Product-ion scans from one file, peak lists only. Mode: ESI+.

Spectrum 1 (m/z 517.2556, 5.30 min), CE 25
masses = { 399.733, 400.234, 411.739, 420.744, 421.245, 452.255, 464.260, 464.756, 473.265, 473.767 };
heights = { 19, 8, 7, 49, 19, 7, 29, 23, 100, 44 };

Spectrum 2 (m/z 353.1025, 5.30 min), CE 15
masses = { 177.066, 196.028, 199.021, 214.039, 232.049, 265.123, 283.133, 309.112, 327.123, 353.103 };
heights = { 2, 3, 2, 21, 11, 3, 21, 12, 2, 100 };

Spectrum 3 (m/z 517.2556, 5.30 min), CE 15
masses = { 420.744, 464.260, 464.760, 473.265, 473.767, 495.260, 495.761, 517.255 };
heights = { 6, 10, 5, 100, 42, 13, 5, 6 };

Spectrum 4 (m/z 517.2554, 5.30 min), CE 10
masses = { 275.096, 464.260, 473.265, 473.767, 495.260, 495.761, 517.255 };
heights = { 4, 7, 100, 41, 68, 25, 88 };

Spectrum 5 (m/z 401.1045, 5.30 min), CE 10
masses = { 224.091, 225.072, 359.887, 401.104 };
heights = { 1, 9, 1, 100 };

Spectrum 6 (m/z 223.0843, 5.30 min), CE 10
masses = { 166.086, 177.102, 181.072, 198.021, 199.952, 200.972, 200.984, 205.087, 206.102, 223.085 };
heights = { 3, 2, 1, 1, 1, 1, 1, 1, 1, 100 };

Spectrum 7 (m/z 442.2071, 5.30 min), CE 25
masses = { 127.038, 141.101, 205.121, 206.125, 248.163, 267.083, 342.097, 424.196, 425.200, 442.207 };
heights = { 13, 31, 87, 7, 12, 6, 9, 48, 8, 100 };

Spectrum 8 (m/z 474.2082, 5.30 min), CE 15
masses = { 298.176, 474.208 };
heights = { 100, 82 };

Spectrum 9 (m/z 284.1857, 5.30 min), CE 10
masses = { 283.225, 284.096, 284.186, 284.295 };
heights = { 1, 1, 100, 1 };

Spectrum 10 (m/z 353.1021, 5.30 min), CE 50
masses = { 56.965, 83.976, 101.986, 158.049, 168.033, 170.049, 186.044, 188.059, 206.070, 214.038 };
heights = { 18, 10, 6, 6, 10, 74, 16, 100, 10, 9 };

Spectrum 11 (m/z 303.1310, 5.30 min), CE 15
masses = { 110.059, 127.038, 152.069 };
heights = { 4, 5, 100 };

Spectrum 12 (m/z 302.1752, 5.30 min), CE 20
masses = { 127.038, 127.072, 302.175 };
heights = { 1, 1, 100 };

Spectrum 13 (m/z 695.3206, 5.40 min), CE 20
masses = { 236.164, 237.167 };
heights = { 100, 8 };

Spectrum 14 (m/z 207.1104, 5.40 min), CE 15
masses = { 207.111 };
heights = { 100 };

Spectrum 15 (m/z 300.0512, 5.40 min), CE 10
masses = { 167.056, 184.003, 256.061, 258.065, 259.001, 282.061, 283.175, 300.051 };
heights = { 2, 1, 2, 1, 1, 1, 2, 100 };

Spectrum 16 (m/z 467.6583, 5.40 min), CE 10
masses = { 178.226, 203.164, 292.076, 423.244, 467.658 };
heights = { 2, 1, 1, 1, 100 };

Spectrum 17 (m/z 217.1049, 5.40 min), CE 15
masses = { 217.105 };
heights = { 100 };

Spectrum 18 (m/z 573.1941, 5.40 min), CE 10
masses = { 172.070, 178.954, 203.947, 231.145, 283.739, 334.986, 397.161, 427.894, 558.161, 573.193 };
heights = { 3, 3, 3, 2, 3, 2, 39, 3, 2, 100 };

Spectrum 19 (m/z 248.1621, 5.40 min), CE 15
masses = { 186.089, 233.139, 248.162 };
heights = { 1, 3, 100 };

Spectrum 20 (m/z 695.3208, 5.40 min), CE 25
masses = { 236.164, 237.167 };
heights = { 100, 9 };

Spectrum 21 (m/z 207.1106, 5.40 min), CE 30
masses = { 105.070, 107.049, 120.081, 144.081, 161.116, 207.111 };
heights = { 1, 1, 1, 1, 1, 100 };

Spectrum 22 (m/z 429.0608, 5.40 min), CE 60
masses = { 56.965, 169.017, 179.002, 190.018, 196.028, 197.012, 208.028, 215.023, 226.039, 244.049 };
heights = { 18, 7, 40, 5, 5, 100, 33, 19, 50, 6 };

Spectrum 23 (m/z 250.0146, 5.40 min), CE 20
masses = { 171.993, 180.993, 199.004, 226.039, 226.999, 245.010, 250.018 };
heights = { 11, 45, 26, 4, 100, 19, 11 };

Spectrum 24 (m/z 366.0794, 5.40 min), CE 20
masses = { 121.028, 190.047, 191.051, 224.001, 229.097, 245.011, 245.033, 267.990, 349.139, 366.080 };
heights = { 16, 100, 6, 9, 5, 5, 5, 15, 5, 4 };

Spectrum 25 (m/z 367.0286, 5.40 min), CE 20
masses = { 136.076, 137.079, 191.068, 191.081, 237.993, 305.027, 321.122, 323.037 };
heights = { 11, 6, 4, 8, 4, 100, 6, 33 };

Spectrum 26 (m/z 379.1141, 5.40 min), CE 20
masses = { 203.082, 233.150, 379.114 };
heights = { 100, 11, 31 };

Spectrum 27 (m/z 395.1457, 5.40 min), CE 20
masses = { 70.065, 150.055, 219.064, 219.113, 334.038, 395.144 };
heights = { 100, 5, 7, 4, 4, 10 };

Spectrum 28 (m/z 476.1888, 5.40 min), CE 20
masses = { 216.113, 363.166, 476.189 };
heights = { 21, 100, 26 };

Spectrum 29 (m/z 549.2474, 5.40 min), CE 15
masses = { 70.065, 185.092, 229.118, 399.188, 400.190, 483.718, 484.219, 513.728, 549.247 };
heights = { 1, 1, 13, 14, 1, 9, 3, 2, 100 };

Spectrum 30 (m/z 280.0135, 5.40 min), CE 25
masses = { 137.006, 149.024, 208.029, 226.039, 234.008, 234.059, 244.050, 252.019, 262.055, 270.029 };
heights = { 100, 13, 57, 95, 10, 48, 11, 69, 10, 49 };

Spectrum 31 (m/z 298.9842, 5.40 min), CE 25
masses = { 121.029, 122.032, 208.988, 226.999 };
heights = { 100, 7, 6, 6 };

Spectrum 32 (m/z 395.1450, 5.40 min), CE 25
masses = { 70.065 };
heights = { 100 };

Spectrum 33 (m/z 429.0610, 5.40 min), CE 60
masses = { 56.965, 187.028, 197.012, 208.028, 214.039, 215.023, 226.039, 244.049 };
heights = { 14, 6, 45, 7, 6, 100, 34, 28 };

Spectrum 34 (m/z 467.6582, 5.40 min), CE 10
masses = { 52.072, 147.116, 178.228, 191.087, 241.775, 281.303, 292.076, 320.686, 401.677, 467.658 };
heights = { 3, 2, 5, 3, 3, 2, 3, 2, 3, 100 };

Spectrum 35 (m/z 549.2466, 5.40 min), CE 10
masses = { 56.994, 207.221, 278.246, 282.874, 336.036, 374.759, 387.959, 414.291, 427.049, 549.246 };
heights = { 2, 2, 2, 2, 2, 2, 2, 2, 2, 100 };

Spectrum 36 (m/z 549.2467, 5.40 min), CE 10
masses = { 77.079, 78.962, 113.995, 203.199, 283.092, 341.401, 371.931, 399.187, 448.090, 549.246 };
heights = { 2, 1, 2, 1, 2, 2, 2, 4, 1, 100 };

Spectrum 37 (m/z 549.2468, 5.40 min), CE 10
masses = { 309.078, 316.684, 350.230, 371.960, 399.188, 471.014, 486.591, 519.491, 544.121, 549.247 };
heights = { 2, 2, 2, 2, 3, 2, 2, 2, 2, 100 };

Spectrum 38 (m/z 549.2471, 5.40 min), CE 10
masses = { 59.928, 144.895, 240.264, 278.979, 298.106, 309.832, 399.188, 483.715, 487.832, 549.247 };
heights = { 2, 2, 1, 2, 1, 2, 2, 2, 1, 100 };

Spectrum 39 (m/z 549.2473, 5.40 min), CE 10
masses = { 218.005, 258.004, 376.163, 399.188, 446.983, 483.717, 493.675, 518.841, 539.768, 549.247 };
heights = { 2, 2, 2, 4, 2, 2, 2, 2, 2, 100 };

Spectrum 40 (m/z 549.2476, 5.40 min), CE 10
masses = { 93.054, 150.952, 178.227, 337.786, 365.139, 381.654, 456.263, 494.699, 510.958, 549.247 };
heights = { 3, 3, 9, 2, 2, 2, 2, 3, 2, 100 };

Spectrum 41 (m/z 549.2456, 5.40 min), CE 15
masses = { 70.065, 178.228, 198.198, 229.118, 399.187, 483.716, 484.217, 513.728, 523.706, 549.246 };
heights = { 3, 4, 2, 17, 14, 12, 7, 4, 2, 100 };

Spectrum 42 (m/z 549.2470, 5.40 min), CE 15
masses = { 178.229, 185.092, 229.118, 311.761, 399.187, 449.371, 483.719, 484.221, 536.263, 549.246 };
heights = { 4, 3, 11, 2, 14, 2, 12, 2, 2, 100 };

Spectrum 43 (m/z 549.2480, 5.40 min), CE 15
masses = { 229.119, 242.167, 295.916, 310.112, 330.734, 352.139, 399.188, 483.720, 484.221, 549.247 };
heights = { 12, 3, 2, 2, 2, 2, 17, 10, 5, 100 };

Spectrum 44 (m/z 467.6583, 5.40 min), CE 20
masses = { 132.891, 291.085, 292.076, 311.092, 322.102, 366.118, 395.131, 427.781, 452.524, 467.659 };
heights = { 7, 12, 26, 9, 12, 9, 14, 7, 8, 100 };

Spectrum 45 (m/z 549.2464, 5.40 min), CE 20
masses = { 70.065, 185.092, 229.118, 286.140, 399.188, 400.191, 483.718, 484.219, 513.729, 549.247 };
heights = { 17, 11, 92, 9, 75, 11, 41, 9, 13, 100 };

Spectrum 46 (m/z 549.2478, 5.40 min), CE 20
masses = { 70.065, 185.092, 229.119, 399.189, 435.193, 483.719, 484.220, 513.728, 514.230, 549.247 };
heights = { 16, 12, 82, 68, 11, 40, 15, 15, 7, 100 };

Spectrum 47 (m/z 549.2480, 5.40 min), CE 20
masses = { 70.065, 185.092, 229.118, 360.070, 399.188, 448.201, 483.718, 484.220, 513.731, 549.248 };
heights = { 20, 9, 85, 8, 48, 10, 46, 18, 10, 100 };

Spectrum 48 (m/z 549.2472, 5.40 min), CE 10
masses = { 229.118, 399.188, 549.247 };
heights = { 1, 3, 100 };

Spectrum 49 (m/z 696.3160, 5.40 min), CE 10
masses = { 128.845, 286.020, 306.788, 502.930, 541.297, 550.272, 684.697, 688.149, 690.325, 696.318 };
heights = { 7, 6, 7, 7, 6, 11, 7, 7, 7, 100 };

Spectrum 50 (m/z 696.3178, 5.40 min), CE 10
masses = { 178.227, 218.042, 325.389, 338.716, 347.192, 358.290, 436.238, 550.272, 628.889, 696.319 };
heights = { 6, 4, 3, 3, 5, 3, 4, 17, 3, 100 };

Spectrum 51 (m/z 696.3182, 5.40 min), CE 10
masses = { 122.024, 208.042, 218.043, 222.773, 269.803, 352.233, 431.214, 520.230, 550.273, 696.318 };
heights = { 3, 3, 3, 3, 3, 3, 4, 3, 7, 100 };

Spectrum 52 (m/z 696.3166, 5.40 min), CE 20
masses = { 129.102, 187.108, 200.140, 204.087, 228.135, 347.192, 431.215, 550.272, 690.308, 696.318 };
heights = { 7, 13, 6, 8, 23, 48, 27, 49, 6, 100 };

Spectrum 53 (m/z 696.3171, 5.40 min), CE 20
masses = { 129.102, 187.108, 204.086, 228.135, 244.128, 347.192, 431.213, 550.272, 551.273, 696.318 };
heights = { 11, 20, 6, 16, 6, 28, 15, 27, 6, 100 };

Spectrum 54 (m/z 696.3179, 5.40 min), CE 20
masses = { 129.102, 178.226, 187.108, 218.042, 228.134, 347.193, 431.214, 501.165, 550.272, 696.318 };
heights = { 7, 16, 10, 7, 21, 40, 22, 6, 33, 100 };

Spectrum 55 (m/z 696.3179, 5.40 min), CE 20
masses = { 64.978, 178.225, 187.108, 228.135, 281.951, 330.165, 347.193, 431.216, 550.272, 696.318 };
heights = { 5, 12, 11, 15, 5, 6, 33, 19, 31, 100 };

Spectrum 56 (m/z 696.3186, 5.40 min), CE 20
masses = { 129.103, 187.108, 204.087, 218.044, 228.134, 347.193, 431.214, 550.273, 690.319, 696.317 };
heights = { 7, 10, 7, 7, 25, 53, 24, 49, 5, 100 };

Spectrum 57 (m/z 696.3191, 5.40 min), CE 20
masses = { 178.226, 187.108, 228.135, 347.192, 378.965, 410.690, 431.215, 502.359, 550.272, 696.317 };
heights = { 10, 8, 11, 24, 5, 6, 13, 5, 24, 100 };

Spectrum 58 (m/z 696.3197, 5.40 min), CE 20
masses = { 79.882, 129.102, 178.227, 187.108, 228.135, 244.130, 347.193, 431.216, 550.274, 696.319 };
heights = { 3, 4, 9, 11, 10, 3, 18, 14, 20, 100 };

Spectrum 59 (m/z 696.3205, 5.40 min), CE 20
masses = { 178.225, 187.108, 204.087, 218.043, 228.135, 347.194, 431.216, 550.273, 551.280, 696.319 };
heights = { 22, 10, 9, 7, 30, 60, 26, 48, 8, 100 };

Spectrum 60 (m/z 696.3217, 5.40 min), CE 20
masses = { 187.108, 204.088, 218.042, 228.135, 347.193, 431.214, 507.026, 525.330, 550.273, 696.319 };
heights = { 14, 6, 5, 17, 27, 16, 4, 5, 27, 100 };

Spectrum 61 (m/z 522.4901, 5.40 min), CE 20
masses = { 70.065, 71.069, 187.108, 244.130, 256.094, 410.203, 421.177, 454.217, 454.467, 517.988 };
heights = { 100, 5, 25, 6, 6, 7, 6, 9, 11, 7 };

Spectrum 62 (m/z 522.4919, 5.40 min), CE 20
masses = { 70.065, 91.022, 187.108, 288.130, 410.198, 421.177, 454.217, 454.469, 454.717, 522.495 };
heights = { 100, 7, 33, 6, 6, 7, 16, 10, 9, 8 };

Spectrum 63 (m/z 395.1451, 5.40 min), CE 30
masses = { 70.065, 132.044 };
heights = { 100, 5 };

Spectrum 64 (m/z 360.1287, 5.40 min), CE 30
masses = { 85.028, 113.023, 122.060, 148.075, 166.086, 184.096, 185.100, 208.028, 226.038, 316.057 };
heights = { 14, 7, 15, 6, 14, 100, 5, 8, 10, 5 };

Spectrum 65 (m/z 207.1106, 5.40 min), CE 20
masses = { 207.111 };
heights = { 100 };

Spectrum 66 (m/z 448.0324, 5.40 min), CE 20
masses = { 253.038, 303.033, 360.052, 378.063 };
heights = { 6, 5, 100, 15 };

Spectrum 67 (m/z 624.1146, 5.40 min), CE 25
masses = { 252.018, 270.029, 354.029, 359.092, 385.071, 429.061, 447.072 };
heights = { 17, 14, 7, 12, 9, 100, 26 };

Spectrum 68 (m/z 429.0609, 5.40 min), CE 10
masses = { 196.061, 252.018, 270.029, 354.029, 359.092, 385.071, 403.082, 429.061 };
heights = { 1, 1, 1, 1, 1, 2, 1, 100 };

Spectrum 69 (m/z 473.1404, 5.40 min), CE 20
masses = { 169.061, 297.108, 473.140 };
heights = { 100, 4, 9 };

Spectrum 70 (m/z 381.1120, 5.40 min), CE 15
masses = { 205.080, 381.112 };
heights = { 8, 100 };

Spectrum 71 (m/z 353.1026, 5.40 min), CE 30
masses = { 170.049, 177.103, 188.060, 196.028, 206.070, 214.039, 232.050, 283.133 };
heights = { 60, 7, 77, 13, 6, 100, 48, 20 };

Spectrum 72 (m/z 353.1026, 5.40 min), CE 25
masses = { 170.049, 177.102, 188.060, 196.029, 214.039, 232.050, 265.123, 283.133, 309.113, 353.102 };
heights = { 26, 6, 35, 14, 100, 47, 6, 42, 4, 12 };

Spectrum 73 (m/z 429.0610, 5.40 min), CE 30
masses = { 208.028, 226.039, 234.008, 244.049, 252.018, 270.029, 328.050, 341.081, 354.029, 359.092 };
heights = { 37, 67, 13, 11, 100, 76, 10, 5, 11, 18 };

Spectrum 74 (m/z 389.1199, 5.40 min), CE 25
masses = { 61.040 };
heights = { 100 };

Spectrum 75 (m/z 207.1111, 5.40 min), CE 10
masses = { 207.111 };
heights = { 100 };

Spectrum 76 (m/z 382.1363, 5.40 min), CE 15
masses = { 136.062, 382.136 };
heights = { 100, 69 };

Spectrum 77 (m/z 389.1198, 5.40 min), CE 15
masses = { 61.040 };
heights = { 100 };

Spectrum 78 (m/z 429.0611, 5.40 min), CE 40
masses = { 179.002, 197.012, 208.028, 226.039, 234.008, 244.050, 252.018, 270.029, 328.050 };
heights = { 6, 14, 59, 100, 5, 12, 37, 23, 5 };

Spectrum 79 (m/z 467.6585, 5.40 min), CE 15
masses = { 292.075, 395.131, 467.658 };
heights = { 2, 6, 100 };

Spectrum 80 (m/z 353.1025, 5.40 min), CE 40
masses = { 170.049, 186.044, 188.060, 196.028, 206.070, 214.039, 232.050 };
heights = { 74, 5, 100, 4, 9, 31, 14 };

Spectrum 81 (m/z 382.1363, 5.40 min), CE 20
masses = { 136.062, 382.136 };
heights = { 100, 17 };

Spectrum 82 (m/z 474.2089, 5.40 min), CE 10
masses = { 298.176, 474.209 };
heights = { 19, 100 };

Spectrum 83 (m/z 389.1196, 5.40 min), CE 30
masses = { 61.040 };
heights = { 100 };

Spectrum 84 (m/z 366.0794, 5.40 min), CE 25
masses = { 121.027, 123.043, 190.047, 191.050, 191.106, 224.000, 245.033, 252.017 };
heights = { 7, 4, 100, 5, 8, 4, 6, 4 };

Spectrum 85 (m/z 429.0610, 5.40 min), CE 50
masses = { 56.965, 121.029, 197.012, 208.028, 215.023, 226.039, 244.049, 270.029 };
heights = { 6, 5, 42, 11, 91, 100, 93, 17 };

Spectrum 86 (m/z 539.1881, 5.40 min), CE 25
masses = { 182.081, 363.040, 364.048 };
heights = { 100, 4, 7 };

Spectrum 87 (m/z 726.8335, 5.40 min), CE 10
masses = { 726.833 };
heights = { 100 };

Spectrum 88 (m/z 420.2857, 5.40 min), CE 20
masses = { 236.163, 237.167 };
heights = { 100, 9 };

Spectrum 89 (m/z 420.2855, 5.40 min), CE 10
masses = { 236.163, 237.167 };
heights = { 100, 9 };

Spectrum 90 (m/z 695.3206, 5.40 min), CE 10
masses = { 236.164, 237.167 };
heights = { 100, 9 };

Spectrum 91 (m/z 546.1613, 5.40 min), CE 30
masses = { 58.064, 250.180, 426.212, 427.215 };
heights = { 100, 27, 47, 7 };

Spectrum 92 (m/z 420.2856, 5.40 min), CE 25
masses = { 218.153, 236.163, 237.167, 244.096, 245.080 };
heights = { 4, 100, 9, 7, 6 };

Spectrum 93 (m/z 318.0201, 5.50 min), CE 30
masses = { 85.029, 121.029, 134.060, 201.124, 232.008, 234.076, 242.988, 250.019, 260.015, 274.030 };
heights = { 5, 7, 100, 7, 34, 7, 6, 71, 13, 9 };

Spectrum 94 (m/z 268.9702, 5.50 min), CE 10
masses = { 189.013, 205.089, 224.000, 227.995, 245.033, 249.980, 250.988, 251.012, 252.018, 268.970 };
heights = { 2, 1, 1, 1, 1, 1, 1, 1, 3, 100 };

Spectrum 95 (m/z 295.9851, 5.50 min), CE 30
masses = { 121.028, 122.032, 176.963, 192.958, 205.990, 216.979 };
heights = { 100, 5, 8, 7, 6, 5 };

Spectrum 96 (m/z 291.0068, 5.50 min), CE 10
masses = { 224.001, 247.017, 249.981, 250.015, 268.026, 291.008 };
heights = { 10, 100, 6, 30, 5, 6 };

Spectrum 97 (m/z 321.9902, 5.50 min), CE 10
masses = { 252.017, 270.028, 280.013, 280.963, 298.023, 298.974, 303.018, 303.980, 316.985, 321.990 };
heights = { 27, 49, 33, 16, 34, 100, 17, 29, 17, 89 };

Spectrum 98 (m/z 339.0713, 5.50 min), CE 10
masses = { 121.029, 122.071, 163.039, 178.226, 250.056, 269.991, 293.099, 297.986, 315.996, 339.071 };
heights = { 10, 2, 45, 4, 2, 5, 2, 39, 6, 100 };

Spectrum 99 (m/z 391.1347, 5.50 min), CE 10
masses = { 61.039, 137.059, 138.063, 149.023, 237.072, 331.974, 349.985 };
heights = { 20, 100, 6, 11, 5, 7, 13 };

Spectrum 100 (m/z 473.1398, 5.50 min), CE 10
masses = { 169.061, 297.108, 413.082, 473.139 };
heights = { 50, 4, 2, 100 };

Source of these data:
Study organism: Homo sapiens
Dataset: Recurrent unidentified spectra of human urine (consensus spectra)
